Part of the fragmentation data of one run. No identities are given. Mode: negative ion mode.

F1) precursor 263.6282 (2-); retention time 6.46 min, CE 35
454.235:31
453.232:133
355.158:26
329.143:42
263.628:1000
245.879:71
222.850:21
203.928:43
161.918:103
143.865:29
119.907:31
100.933:22
96.960:935
79.957:26
74.024:935

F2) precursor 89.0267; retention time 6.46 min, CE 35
89.024:542
71.013:23
43.019:1000
41.003:292

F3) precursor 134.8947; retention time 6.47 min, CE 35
134.894:1000
99.925:649

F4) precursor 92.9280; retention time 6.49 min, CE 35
92.928:196
65.998:23
65.014:57
64.006:38
60.017:67
59.013:1000
51.944:21

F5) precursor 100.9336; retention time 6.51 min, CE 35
100.933:51
83.930:43
60.017:58
59.013:1000
57.034:42

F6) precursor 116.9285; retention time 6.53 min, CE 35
116.928:580
99.925:1000
73.029:36
59.013:37
43.019:61

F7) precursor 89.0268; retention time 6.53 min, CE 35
89.024:556
71.013:25
43.019:1000
41.003:307

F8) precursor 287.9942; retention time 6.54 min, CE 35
143.034:27
128.011:28
116.928:44
99.925:21
61.988:41
60.017:132
59.013:1000

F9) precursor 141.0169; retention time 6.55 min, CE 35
59.013:1000

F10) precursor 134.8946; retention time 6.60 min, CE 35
134.894:1000
99.925:841

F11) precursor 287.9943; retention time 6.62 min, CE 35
143.951:36
59.013:1000

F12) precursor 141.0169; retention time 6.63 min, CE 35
59.013:1000

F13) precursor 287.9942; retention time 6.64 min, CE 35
60.017:116
59.013:1000

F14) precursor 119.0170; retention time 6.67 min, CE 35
59.013:1000

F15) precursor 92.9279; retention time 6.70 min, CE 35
92.928:127
65.014:59
64.006:46
60.017:43
59.013:1000

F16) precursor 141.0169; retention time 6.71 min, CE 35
59.013:1000

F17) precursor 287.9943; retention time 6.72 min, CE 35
203.972:31
143.951:36
59.013:1000

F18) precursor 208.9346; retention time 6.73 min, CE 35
188.966:103
154.946:109
112.985:187
92.928:249
68.995:1000
59.013:328
43.032:105

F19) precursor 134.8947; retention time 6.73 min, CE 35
134.894:1000
99.925:655
75.008:18

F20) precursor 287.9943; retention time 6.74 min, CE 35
61.988:25
60.017:110
59.013:1000

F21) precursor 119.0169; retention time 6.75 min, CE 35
59.013:1000

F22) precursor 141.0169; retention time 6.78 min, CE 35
59.013:1000

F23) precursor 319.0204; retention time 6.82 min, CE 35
277.336:146
167.003:211
163.008:1000
153.000:449
151.008:234
135.997:178
123.997:381
116.928:118
108.986:127
108.915:127
96.986:142
81.975:160
73.877:129
59.013:149
57.977:224
57.975:637
56.956:139

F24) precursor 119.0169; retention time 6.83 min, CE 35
59.013:1000

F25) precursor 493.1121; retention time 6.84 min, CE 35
493.111:26
317.079:1000
309.110:23
291.099:237
273.089:95
189.128:64
188.995:128
151.039:25
133.014:24
113.024:37
107.050:23
71.013:35

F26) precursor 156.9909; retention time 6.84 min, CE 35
59.013:1000

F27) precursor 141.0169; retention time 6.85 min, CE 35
59.013:1000

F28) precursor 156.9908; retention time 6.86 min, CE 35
61.018:58
59.013:1000

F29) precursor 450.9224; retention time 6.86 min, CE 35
156.990:773
59.013:1000

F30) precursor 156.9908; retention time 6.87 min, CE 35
61.018:57
59.013:1000

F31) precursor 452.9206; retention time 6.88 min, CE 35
158.988:195
156.990:610
59.013:1000

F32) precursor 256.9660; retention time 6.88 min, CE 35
61.018:28
59.013:1000

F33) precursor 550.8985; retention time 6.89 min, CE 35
158.988:229
156.990:1000

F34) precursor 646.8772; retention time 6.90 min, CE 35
352.944:69
254.967:61
156.990:1000

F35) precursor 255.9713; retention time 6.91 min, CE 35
60.017:399
59.013:1000

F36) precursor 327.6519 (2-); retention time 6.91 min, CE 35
580.295:33
534.286:27
481.282:67
480.279:209
463.272:41
462.268:167
327.652:1000
318.647:50
304.538:23
178.294:24
171.948:23
152.291:23
151.050:22
149.651:25
149.640:25
149.627:32
149.615:42
149.605:24
124.007:37
117.019:32
113.024:62
95.013:39
87.008:30
85.029:114
79.957:60
77.112:23
75.008:218
71.013:58

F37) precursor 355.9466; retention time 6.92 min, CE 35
159.992:41
158.988:72
157.993:83
156.990:105
61.988:126
61.018:27
60.017:297
59.013:1000

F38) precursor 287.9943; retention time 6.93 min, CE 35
143.951:22
59.013:1000

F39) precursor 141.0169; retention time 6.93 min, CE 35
59.013:1000

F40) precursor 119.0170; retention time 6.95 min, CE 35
59.013:1000

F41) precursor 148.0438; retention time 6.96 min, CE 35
46.996:1000

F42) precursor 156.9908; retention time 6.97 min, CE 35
59.013:1000

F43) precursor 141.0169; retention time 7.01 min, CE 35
59.013:1000

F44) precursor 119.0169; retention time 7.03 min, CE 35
59.013:1000

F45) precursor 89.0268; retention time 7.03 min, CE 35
89.024:534
71.013:20
43.019:1000
41.003:271

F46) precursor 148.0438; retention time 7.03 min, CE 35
46.996:1000

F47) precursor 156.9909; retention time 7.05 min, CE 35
59.013:1000

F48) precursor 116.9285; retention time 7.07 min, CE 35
116.928:639
99.925:1000
75.008:33
73.029:40
71.050:39
59.013:149
41.003:22

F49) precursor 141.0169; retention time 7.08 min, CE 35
59.013:1000

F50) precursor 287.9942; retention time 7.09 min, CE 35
143.951:35
59.013:1000

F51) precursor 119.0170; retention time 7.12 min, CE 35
59.013:1000

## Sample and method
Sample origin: Homo sapiens
Instrument: Thermo Orbitrap Fusion Lumos Tribrid
Sample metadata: material: bone marrow serum; treatment: CD19 CAR T cell therapy; time: day 28 after CAR T infusion; method: HILIC negative; clinical group: leukemia, long-term responder to CD19 CAR T therapy; outcome: Long-term responders
Study: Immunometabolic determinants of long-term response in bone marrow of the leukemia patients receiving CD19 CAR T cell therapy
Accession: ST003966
